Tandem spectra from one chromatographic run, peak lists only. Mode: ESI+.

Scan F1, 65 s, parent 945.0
945.0 <999>
745.2 <553>
771.6 <406>
801.1 <380>
832.7 <373>
829.1 <313>
515.3 <307>
730.7 <307>
726.0 <300>
657.2 <293>
770.8 <260>
818.7 <220>
942.3 <220>
872.6 <213>

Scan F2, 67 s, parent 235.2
200.9 <999>
198.9 <906>
218.9 <708>
162.9 <602>
212.9 <562>
187.9 <542>
200.9 <529>
182.9 <483>
134.9 <450>
231.4 <450>
177.9 <443>
123.0 <437>
146.9 <437>
151.9 <430>

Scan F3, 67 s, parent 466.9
370.9 <999>
323.2 <375>
372.9 <356>
373.0 <352>
299.9 <347>
135.0 <333>
345.9 <324>
306.2 <319>
329.9 <319>
274.9 <314>
332.9 <314>
381.4 <314>
327.0 <310>
338.9 <305>

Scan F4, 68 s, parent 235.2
200.9 <999>
178.9 <541>
216.9 <478>
234.9 <314>
218.2 <299>
162.9 <287>
180.9 <279>
220.4 <279>
222.9 <279>
146.9 <275>
164.9 <271>
183.0 <271>
183.5 <271>
193.0 <267>

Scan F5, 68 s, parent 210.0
134.0 <999>
125.0 <701>
143.0 <647>
134.9 <640>
116.0 <615>
127.9 <438>
141.0 <431>
139.0 <361>
159.0 <346>
177.0 <314>
157.0 <304>
98.0 <241>
173.0 <231>
123.0 <219>

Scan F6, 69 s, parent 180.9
177.0 <999>
98.0 <898>
134.9 <812>
129.0 <687>
134.0 <507>
114.0 <500>
141.0 <492>
153.0 <492>
102.0 <484>
135.9 <484>
107.0 <453>
119.0 <453>
142.0 <437>
161.0 <429>

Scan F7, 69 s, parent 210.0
134.0 <999>
125.0 <525>
177.0 <466>
107.0 <445>
98.0 <371>
164.0 <326>
143.0 <321>
116.0 <318>
134.9 <318>
141.0 <273>
151.0 <244>
159.0 <241>
146.0 <209>
136.9 <201>

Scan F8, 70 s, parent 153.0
134.9 <999>
153.0 <692>
116.9 <563>
136.9 <324>
108.1 <312>
125.0 <307>
116.0 <235>
134.0 <222>
151.1 <222>
116.0 <218>
136.1 <218>
143.0 <218>
117.9 <201>
121.1 <166>

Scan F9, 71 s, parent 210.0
159.0 <999>
134.0 <995>
141.0 <725>
143.0 <712>
107.0 <650>
125.0 <597>
134.9 <495>
139.0 <455>
177.0 <420>
194.9 <411>
157.0 <389>
122.9 <380>
155.0 <331>
153.0 <327>

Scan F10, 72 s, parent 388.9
149.0 <999>
298.9 <511>
245.9 <494>
322.9 <494>
370.9 <477>
294.9 <432>
313.4 <421>
269.9 <399>
299.9 <399>
303.9 <399>
206.9 <393>
212.5 <387>
251.9 <387>
292.9 <376>

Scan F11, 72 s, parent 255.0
234.9 <999>
252.9 <875>
200.9 <719>
218.9 <709>
216.9 <668>
195.9 <658>
185.9 <554>
199.9 <497>
236.9 <440>
193.9 <435>
203.9 <435>
201.9 <430>
183.9 <404>
153.9 <388>

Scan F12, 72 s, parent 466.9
370.9 <999>
352.9 <938>
274.9 <707>
334.9 <666>
332.9 <639>
294.9 <557>
303.4 <557>
346.4 <550>
428.8 <517>
343.8 <510>
387.9 <482>
368.9 <469>
404.3 <462>
263.9 <449>

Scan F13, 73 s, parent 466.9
370.9 <999>
334.9 <812>
335.9 <555>
352.9 <510>
371.9 <419>
344.9 <389>
272.9 <383>
285.2 <383>
339.9 <383>
313.9 <373>
350.9 <368>
357.9 <348>
359.9 <348>
365.8 <348>

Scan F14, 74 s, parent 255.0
198.9 <999>
218.9 <948>
236.9 <948>
140.9 <740>
253.0 <734>
102.0 <664>
200.9 <658>
216.9 <626>
185.9 <613>
204.9 <480>
235.9 <480>
168.9 <474>
222.9 <468>
174.9 <455>

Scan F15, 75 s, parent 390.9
294.9 <999>
258.9 <959>
149.0 <831>
276.9 <791>
329.9 <583>
292.9 <551>
375.9 <551>
253.9 <543>
353.0 <543>
368.4 <543>
298.5 <527>
313.9 <527>
309.2 <519>
316.9 <519>

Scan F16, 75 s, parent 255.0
234.9 <999>
216.9 <772>
198.9 <640>
253.0 <563>
200.9 <545>
218.9 <513>
168.9 <459>
212.9 <450>
183.4 <422>
181.9 <372>
230.9 <350>
140.9 <327>
202.9 <322>
214.9 <322>

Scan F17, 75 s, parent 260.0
218.9 <999>
198.9 <833>
200.9 <740>
125.5 <734>
194.9 <654>
212.9 <647>
236.9 <641>
255.0 <537>
183.4 <512>
146.0 <462>
193.0 <444>
125.0 <438>
134.0 <432>
155.0 <432>

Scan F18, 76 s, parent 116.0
98.0 <999>

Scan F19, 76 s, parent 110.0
98.0 <999>

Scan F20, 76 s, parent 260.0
236.9 <999>
218.9 <876>
230.9 <846>
199.4 <592>
134.0 <548>
107.0 <530>
216.9 <530>
255.0 <521>
202.9 <508>
238.0 <495>
234.9 <464>
188.9 <364>
182.9 <355>
95.1 <346>

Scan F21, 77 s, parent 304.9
237.9 <999>
263.9 <941>
247.4 <883>
300.9 <594>
210.4 <565>
243.9 <565>
203.0 <543>
270.4 <543>
108.0 <500>
194.9 <500>
270.9 <492>
195.9 <485>
267.4 <485>
140.9 <470>

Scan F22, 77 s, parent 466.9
334.9 <999>
388.9 <751>
316.9 <675>
352.2 <613>
285.4 <606>
352.9 <572>
319.8 <538>
341.4 <523>
382.0 <496>
345.4 <489>
372.9 <489>
384.8 <482>
387.8 <482>
289.4 <441>

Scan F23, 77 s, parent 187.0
159.0 <999>
125.0 <953>
134.9 <914>
134.5 <821>
98.0 <805>
144.0 <689>
157.0 <651>
177.0 <589>
118.0 <573>
98.0 <558>
115.1 <527>
84.1 <511>
116.0 <488>
145.5 <465>

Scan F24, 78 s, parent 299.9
260.9 <999>
194.9 <754>
282.9 <537>
234.9 <503>
251.9 <482>
273.9 <482>
273.9 <476>
203.9 <469>
230.9 <469>
248.9 <462>
280.9 <462>
258.9 <455>
272.4 <455>
235.4 <449>

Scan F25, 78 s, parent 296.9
279.9 <999>
296.9 <737>
278.9 <668>
251.4 <572>
240.9 <517>
253.4 <517>
269.9 <517>
239.9 <510>
212.9 <482>
230.9 <475>
201.0 <469>
211.1 <469>
138.9 <462>
239.9 <462>

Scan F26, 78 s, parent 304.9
227.9 <999>
263.9 <904>
270.4 <531>
269.9 <422>
256.9 <413>
258.9 <350>
234.9 <327>
264.9 <327>
275.4 <322>
131.1 <313>
238.4 <313>
271.0 <309>
261.9 <300>
243.9 <295>

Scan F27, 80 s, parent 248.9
191.9 <999>
116.9 <888>
132.9 <769>
230.9 <761>
146.9 <611>
199.0 <611>
221.5 <587>
128.4 <579>
169.4 <563>
182.9 <563>
218.9 <555>
238.9 <555>
161.0 <516>
208.9 <516>

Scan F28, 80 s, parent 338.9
320.9 <999>
300.9 <673>
294.9 <625>
299.9 <584>
286.9 <578>
298.4 <544>
290.9 <537>
292.9 <537>
323.9 <530>
269.9 <523>
306.9 <482>
307.4 <482>
215.9 <476>
318.4 <469>

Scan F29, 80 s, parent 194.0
116.9 <999>
159.0 <931>
168.9 <517>
134.9 <435>
141.0 <435>
131.0 <428>
157.0 <415>
153.0 <408>
132.9 <401>
173.0 <394>
98.0 <387>
117.9 <387>
147.0 <374>
179.9 <374>

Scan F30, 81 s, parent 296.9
158.9 <999>
278.9 <937>
169.9 <740>
280.9 <731>
209.9 <696>
281.9 <678>
201.1 <660>
241.0 <660>
186.9 <651>
209.9 <606>
105.9 <589>
125.0 <589>
296.9 <589>
212.9 <580>

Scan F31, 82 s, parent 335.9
258.9 <999>
291.4 <645>
153.0 <638>
268.9 <617>
164.9 <531>
306.9 <531>
305.6 <489>
215.9 <475>
252.9 <432>
269.9 <432>
281.9 <432>
295.0 <425>
144.0 <418>
157.9 <418>

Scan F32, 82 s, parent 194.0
134.9 <999>
107.0 <543>
164.0 <521>
160.9 <507>
108.0 <485>
171.9 <455>
173.9 <448>
141.0 <419>
139.0 <389>
159.0 <389>
156.9 <375>
116.9 <367>
176.9 <360>
117.9 <353>

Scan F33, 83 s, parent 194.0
116.9 <999>
134.9 <417>
155.9 <330>
171.0 <326>
136.9 <310>
140.0 <293>
155.0 <268>
119.1 <260>
124.0 <239>
121.0 <231>
189.0 <231>
141.0 <223>
159.0 <223>
91.1 <219>

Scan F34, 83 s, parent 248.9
192.9 <999>
200.9 <899>
202.9 <543>
194.9 <537>
170.4 <523>
183.4 <483>
178.9 <436>
201.4 <422>
204.0 <422>
134.9 <416>
193.9 <416>
210.0 <416>
209.1 <409>
185.9 <396>

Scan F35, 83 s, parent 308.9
269.9 <999>
272.9 <639>
224.9 <463>
272.9 <463>
240.4 <453>
218.9 <412>
242.9 <412>
265.9 <391>
270.4 <386>
269.9 <360>
233.9 <355>
221.9 <345>
238.4 <345>
285.9 <340>

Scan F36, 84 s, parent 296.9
230.9 <999>
296.9 <907>
260.9 <814>
140.9 <739>
242.0 <714>
235.4 <646>
278.9 <621>
245.9 <604>
162.9 <596>
234.4 <596>
268.9 <588>
270.9 <579>
197.4 <562>
243.9 <546>

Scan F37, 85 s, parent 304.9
263.9 <999>
269.9 <867>
245.9 <845>
180.9 <749>
240.9 <661>
265.9 <639>
289.4 <632>
245.9 <617>
227.9 <580>
275.9 <558>
207.9 <551>
137.0 <543>
223.9 <543>
113.0 <536>

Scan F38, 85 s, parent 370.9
299.9 <999>
354.9 <659>
354.9 <639>
239.9 <510>
214.9 <489>
314.0 <482>
259.9 <469>
238.9 <462>
300.9 <462>
195.4 <455>
289.9 <442>
252.9 <435>
338.9 <435>
230.9 <415>

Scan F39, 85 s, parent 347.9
260.9 <999>
274.9 <614>
230.4 <606>
269.9 <573>
291.4 <573>
294.9 <573>
331.4 <573>
299.9 <565>
217.2 <557>
293.4 <557>
303.0 <557>
231.9 <549>
252.5 <549>
300.0 <549>

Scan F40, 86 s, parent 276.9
153.0 <999>
212.9 <500>
180.9 <408>
220.9 <367>
150.1 <335>
249.0 <330>
251.9 <325>
183.0 <321>
249.9 <321>
222.0 <312>
165.9 <307>
160.9 <302>
234.9 <293>
116.9 <289>

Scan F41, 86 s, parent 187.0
98.5 <999>
134.0 <848>
177.0 <783>
141.0 <690>
134.9 <676>
136.0 <604>
169.1 <561>
144.0 <553>
178.9 <532>
165.0 <525>
143.0 <496>
145.0 <496>
146.1 <482>
98.0 <474>

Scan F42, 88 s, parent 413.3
370.9 <999>
350.9 <837>
254.9 <619>
328.5 <619>
292.9 <612>
334.9 <591>
273.9 <570>
295.9 <563>
230.9 <556>
281.1 <556>
311.1 <556>
335.5 <528>
328.0 <506>
292.8 <500>

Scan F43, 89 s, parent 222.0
116.9 <999>
153.0 <550>
134.9 <435>
212.9 <425>
144.0 <339>
126.0 <335>
128.9 <325>
189.0 <311>
196.0 <311>
153.9 <306>
209.0 <301>
136.9 <296>
134.0 <291>
183.9 <291>

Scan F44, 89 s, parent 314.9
258.9 <999>
278.9 <895>
296.9 <630>
273.9 <511>
269.9 <374>
276.9 <360>
260.9 <346>
232.9 <341>
217.4 <327>
222.9 <327>
204.9 <312>
241.0 <308>
247.4 <303>
182.0 <298>

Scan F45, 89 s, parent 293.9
232.9 <999>
224.9 <792>
278.9 <765>
215.9 <751>
212.9 <517>
263.9 <517>
163.9 <510>
269.9 <503>
274.9 <503>
197.9 <496>
270.9 <489>
240.0 <475>
242.9 <475>
176.9 <462>

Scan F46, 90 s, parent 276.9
230.9 <999>
177.9 <914>
134.9 <853>
194.9 <779>
239.9 <664>
116.9 <591>
274.9 <560>
162.9 <536>
165.9 <487>
135.0 <475>
187.9 <463>
234.9 <457>
214.9 <445>
232.4 <420>

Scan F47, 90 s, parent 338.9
296.9 <999>
299.9 <898>
257.9 <697>
293.4 <669>
290.9 <651>
185.9 <641>
244.4 <641>
183.1 <623>
316.0 <623>
263.4 <605>
266.9 <605>
293.9 <596>
222.9 <586>
283.9 <586>

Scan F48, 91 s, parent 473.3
473.3 <999>
406.4 <772>
378.8 <752>
321.0 <702>
379.3 <633>
351.8 <613>
393.8 <603>
332.9 <594>
376.5 <583>
202.1 <574>
276.9 <564>
310.8 <544>
407.8 <544>
374.4 <524>

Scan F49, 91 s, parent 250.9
234.9 <999>
194.9 <991>
239.9 <991>
210.0 <933>
211.0 <793>
235.7 <677>
164.0 <619>
155.9 <611>
229.9 <578>
210.4 <553>
164.9 <537>
192.9 <537>
172.9 <528>
137.9 <520>

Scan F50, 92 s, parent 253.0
234.9 <999>
198.9 <978>
200.9 <802>
253.0 <712>
216.9 <707>
218.9 <617>
201.9 <484>
155.0 <425>
154.0 <393>
168.9 <393>
158.9 <383>
165.9 <377>
204.9 <372>
230.9 <367>

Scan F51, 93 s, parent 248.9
194.9 <999>
140.9 <907>
177.0 <791>
204.9 <749>
191.4 <641>
211.0 <624>
200.9 <591>
180.9 <566>
181.4 <549>
132.9 <533>
224.9 <533>
217.4 <524>
144.9 <516>
227.0 <483>

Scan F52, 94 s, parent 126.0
116.9 <999>
104.9 <804>
120.9 <658>
116.0 <634>
116.9 <634>

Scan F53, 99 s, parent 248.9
200.9 <999>
182.9 <773>
153.0 <722>
173.9 <515>
212.9 <509>
185.9 <484>
197.3 <484>
199.0 <478>
186.9 <427>
215.4 <421>
200.4 <415>
218.9 <415>
238.9 <408>
155.9 <390>

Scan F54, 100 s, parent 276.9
134.9 <999>
195.9 <496>
153.0 <337>
180.9 <276>
191.4 <276>
230.9 <262>
236.9 <262>
176.9 <255>
212.9 <241>
271.9 <241>
201.0 <237>
229.9 <237>
269.4 <237>
201.4 <234>

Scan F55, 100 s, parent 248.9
159.0 <999>
194.9 <743>
138.0 <652>
182.9 <595>
102.0 <586>
155.9 <586>
212.9 <561>
236.9 <520>
196.9 <503>
144.0 <495>
164.9 <495>
200.9 <495>
208.4 <495>
201.4 <487>

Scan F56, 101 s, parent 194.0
116.9 <999>
134.9 <967>
177.0 <879>
153.0 <671>
149.9 <639>
170.0 <616>
141.0 <512>
85.0 <496>
157.0 <496>
151.0 <488>
170.9 <488>
116.0 <471>
118.9 <456>
129.9 <431>

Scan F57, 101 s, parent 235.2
199.9 <999>
200.9 <990>
198.9 <927>
167.9 <900>
206.1 <783>
183.9 <738>
234.9 <702>
216.9 <675>
218.9 <657>
138.9 <630>
144.0 <630>
135.0 <621>
196.9 <621>
178.9 <612>

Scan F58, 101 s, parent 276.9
153.0 <999>
134.9 <897>
194.9 <671>
245.4 <599>
248.9 <548>
230.9 <507>
212.9 <502>
171.0 <461>
185.1 <379>
161.0 <369>
180.9 <364>
247.1 <353>
245.9 <343>
191.9 <333>

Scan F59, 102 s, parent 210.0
134.0 <999>
107.0 <608>
141.0 <563>
125.0 <551>
159.0 <539>
177.0 <477>
153.0 <436>
143.0 <390>
116.0 <249>
134.9 <244>
122.9 <237>
194.9 <211>
164.0 <204>
143.0 <177>

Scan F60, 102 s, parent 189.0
177.0 <999>
177.0 <801>
123.0 <732>
134.9 <629>
98.0 <603>
136.0 <603>
163.0 <542>
124.0 <474>
159.9 <474>
122.0 <465>
113.9 <456>
163.0 <413>
136.9 <396>
175.0 <388>

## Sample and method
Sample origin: Homo sapiens
MS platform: maXis
Preparation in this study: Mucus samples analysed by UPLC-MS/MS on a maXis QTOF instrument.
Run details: material: sinus mucus
Dataset: CF sinusitis samples
Accession: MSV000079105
